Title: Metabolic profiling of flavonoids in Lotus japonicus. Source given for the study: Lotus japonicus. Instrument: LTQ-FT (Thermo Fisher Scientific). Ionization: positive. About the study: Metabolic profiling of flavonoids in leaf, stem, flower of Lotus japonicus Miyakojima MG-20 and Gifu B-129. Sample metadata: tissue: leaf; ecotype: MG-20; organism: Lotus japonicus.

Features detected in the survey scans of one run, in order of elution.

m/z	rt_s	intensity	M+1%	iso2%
1121.5722	2547	1.1e4	70	29
309.9974	2549	1.8e4	-	-
379.0382	2549	6.6e3	-	-
311.9945	2555	6.2e3	-	-
249.2058	2556	2.0e4	-	-
405.4586	2556	7.3e3	-	-
689.2789	2557	1.3e4	26	-
1267.5933	2558	1.3e4	100	26
731.8742	2558	1.2e4	70	-
973.4994	2559	6.4e3	55	-
959.5198	2562	1.4e4	50	-
308.0004	2563	1.8e4	-	-
1019.3378	2563	1.7e4	60	18
693.2094	2563	8.2e3	-	-
695.2331	2563	6.4e3	43	-
249.2057	2564	2.0e4	14	-
1121.5723	2564	1.0e4	60	33
1275.5953	2566	9.7e3	60	34
441.2458	2566	7.7e3	-	-
646.2846	2566	6.8e3	69	-
235.1802	2568	2.4e4	12	-
309.9975	2568	1.8e4	-	-
490.1705	2574	9.5e3	27	-
943.5250	2574	6.3e3	58	-
1237.6191	2575	2.3e4	67	25
886.3606	2575	2.1e4	50	14
377.0412	2577	7.1e3	-	-
311.9946	2578	7.1e3	-	-
1106.9352	2579	6.1e3	-	-
1106.3334	2581	6.2e3	-	-
1107.5572	2582	9.3e3	-	-
1106.5346	2582	8.3e3	-	-
967.3427	2582	7.6e3	-	-
667.2969	2582	6.3e3	-	-
447.0920	2583	2.0e4	22	-
1106.7354	2583	9.1e3	-	-
901.2021	2583	6.8e3	48	-
235.1803	2585	2.5e4	16	-
802.4422	2585	7.3e3	35	-
561.8311	2588	6.8e3	-	-
479.1885	2589	2.6e4	28	-
474.2333	2589	1.2e4	24	-
457.1992	2589	9.2e3	23	-
1108.5603	2589	7.2e3	30	-
308.0005	2591	1.8e4	-	-
883.3597	2593	1.5e4	37	-
249.2058	2598	2.0e4	-	-
311.9945	2598	7.6e3	-	-
811.3385	2598	8.3e3	50	-
1209.3483	2599	1.2e4	64	24
623.3274	2599	9.4e3	79	-
304.6420	2600	7.0e3	-	-
235.1803	2602	2.5e4	-	-
795.3442	2604	2.7e4	41	12
858.2805	2604	1.7e4	51	-
377.0413	2604	6.4e3	20	-
308.0005	2605	1.9e4	-	-
1092.0630	2608	6.1e3	-	-
249.2058	2609	2.0e4	13	-
357.1089	2609	1.1e4	42	-
388.5891	2609	6.9e3	-	-
783.4521	2609	6.3e3	46	-
1410.4125	2610	2.5e4	67	25
357.1124	2610	2.5e4	26	-
735.1436	2610	1.7e4	40	-
1415.3669	2610	1.3e4	60	32
741.1610	2610	1.3e4	-	-
1305.4690	2610	1.2e4	88	35
485.1441	2610	1.2e4	-	-
679.1865	2610	1.2e4	34	-
661.1762	2610	1.1e4	37	-
763.1056	2610	9.9e3	28	-
750.1088	2610	9.9e3	-	-
716.1706	2610	9.4e3	76	-
359.5901	2610	8.7e3	34	-
941.5090	2610	7.0e3	-	-
359.5922	2610	7.0e3	42	-
759.1106	2611	2.4e4	37	56
521.1653	2611	1.4e4	-	-
357.6140	2611	9.1e3	-	-
503.1547	2611	8.5e3	49	-
585.7720	2611	8.5e3	73	-
348.5991	2611	8.1e3	31	-
238.0770	2611	7.0e3	-	-
1158.5088	2611	6.2e3	132	-
945.5046	2612	1.4e4	46	-
545.7744	2612	7.8e3	62	-
1091.5208	2613	2.2e4	65	21
545.7822	2613	1.6e4	62	-
643.1656	2613	7.3e3	-	-
249.2058	2614	2.2e4	19	-
459.2152	2614	8.3e3	-	-
481.2042	2615	1.5e4	23	-
1099.5304	2616	7.6e3	-	-
447.0920	2616	6.4e3	35	-
304.6416	2617	8.7e3	-	-
712.3220	2618	2.5e4	79	-
308.0005	2618	2.1e4	18	-
679.2968	2620	1.8e4	36	-
482.2594	2620	1.7e4	26	-
487.2147	2620	1.5e4	30	-
447.2223	2620	9.3e3	-	-
1445.6161	2621	7.3e3	65	-
235.1803	2622	2.5e4	-	-
1115.5260	2622	1.2e4	70	-
713.3253	2623	9.4e3	-	-
1121.5722	2624	2.3e4	64	24
731.2951	2625	6.9e3	-	-
1143.5542	2625	6.1e3	-	-
249.2058	2626	1.6e4	-	-
1135.5512	2626	8.9e3	62	-
311.9949	2626	6.2e3	-	-
860.2963	2631	9.0e3	-	-
821.4050	2632	6.6e3	-	-
795.3440	2633	2.6e4	40	11
633.2916	2633	6.5e3	-	-
308.0004	2634	1.8e4	-	-
811.3388	2634	6.3e3	-	-
945.5041	2635	2.7e4	53	21
249.2058	2635	1.9e4	-	-
1099.5279	2635	1.5e4	51	24
538.7742	2636	1.0e4	83	-
311.9943	2636	6.3e3	-	-
578.7640	2637	6.4e3	52	-
308.0003	2639	1.7e4	-	-
728.3095	2642	7.5e3	-	-
235.1803	2643	2.4e4	18	-
308.0004	2643	2.1e4	-	-
309.9975	2643	2.0e4	-	-
1139.6504	2643	6.1e3	-	-
1117.3952	2647	9.7e3	60	-
760.4597	2650	8.3e3	43	-
249.2058	2654	1.8e4	-	-
308.0004	2656	1.9e4	-	-
943.5249	2656	1.6e4	64	20
561.8309	2656	7.0e3	23	-
1345.6022	2656	6.7e3	72	-
309.9975	2659	1.9e4	14	-
547.1442	2659	7.8e3	28	-
945.5043	2660	1.1e4	36	-
578.7643	2660	6.2e3	-	-
1075.3434	2662	1.3e4	68	-
1099.5285	2662	9.5e3	55	-
405.4587	2663	7.3e3	-	-
883.3605	2665	1.6e4	56	-
1338.2568	2666	9.3e3	-	-
560.2336	2666	9.0e3	-	-
1045.3323	2666	6.1e3	-	-
249.2058	2667	2.0e4	-	-
433.1131	2667	9.8e3	-	-
405.2099	2667	7.5e3	40	-
1234.2847	2668	9.8e3	-	-
1342.9610	2669	1.6e4	-	-
1294.0788	2669	1.0e4	-	-
368.1917	2669	1.0e4	-	-
1233.4848	2670	2.0e4	-	-
1187.5053	2670	1.9e4	-	-
1401.4152	2670	1.6e4	-	-
1101.4719	2670	1.4e4	-	-
994.5231	2670	1.2e4	-	-
1342.8297	2670	1.1e4	-	-
1142.8590	2670	1.1e4	-	-
1142.3408	2670	8.0e3	-	-
1063.7689	2670	7.0e3	-	-
249.2059	2671	2.5e4	-	-
1185.2727	2671	2.3e4	-	-
994.5879	2671	2.3e4	-	-
1143.3042	2671	1.9e4	-	-
1186.1194	2671	1.9e4	-	-
1142.7100	2671	1.5e4	-	-
1186.0062	2671	1.4e4	-	-
1142.5650	2671	1.3e4	-	-
1402.3657	2671	1.0e4	-	-
817.9885	2671	9.8e3	-	-
308.0007	2671	2.6e4	-	-
1128.3924	2671	2.2e4	61	-
811.9188	2671	1.9e4	-	-
1187.5464	2671	1.9e4	-	-
609.2673	2671	1.8e4	-	-
1341.1831	2671	1.7e4	-	-
1284.8876	2671	1.5e4	-	-
1143.5267	2671	1.4e4	-	-
812.9908	2671	1.4e4	-	-
994.6864	2671	1.3e4	-	-
1294.2479	2671	1.3e4	-	-
1093.3562	2671	1.1e4	-	-
379.0387	2671	9.0e3	-	-
1119.7247	2671	7.5e3	-	-
994.4593	2672	2.6e4	-	-
1143.5653	2672	2.3e4	-	-
1283.9680	2672	2.2e4	-	-
1142.1195	2672	2.0e4	-	-
1027.4738	2672	1.8e4	-	-
1341.7902	2672	1.8e4	-	-
1286.9650	2672	1.2e4	-	-
1185.2370	2672	1.2e4	-	-
1143.4502	2674	2.0e4	-	-
1234.8090	2674	1.9e4	-	-
1142.4166	2674	1.9e4	-	-
1340.9671	2674	1.8e4	-	-
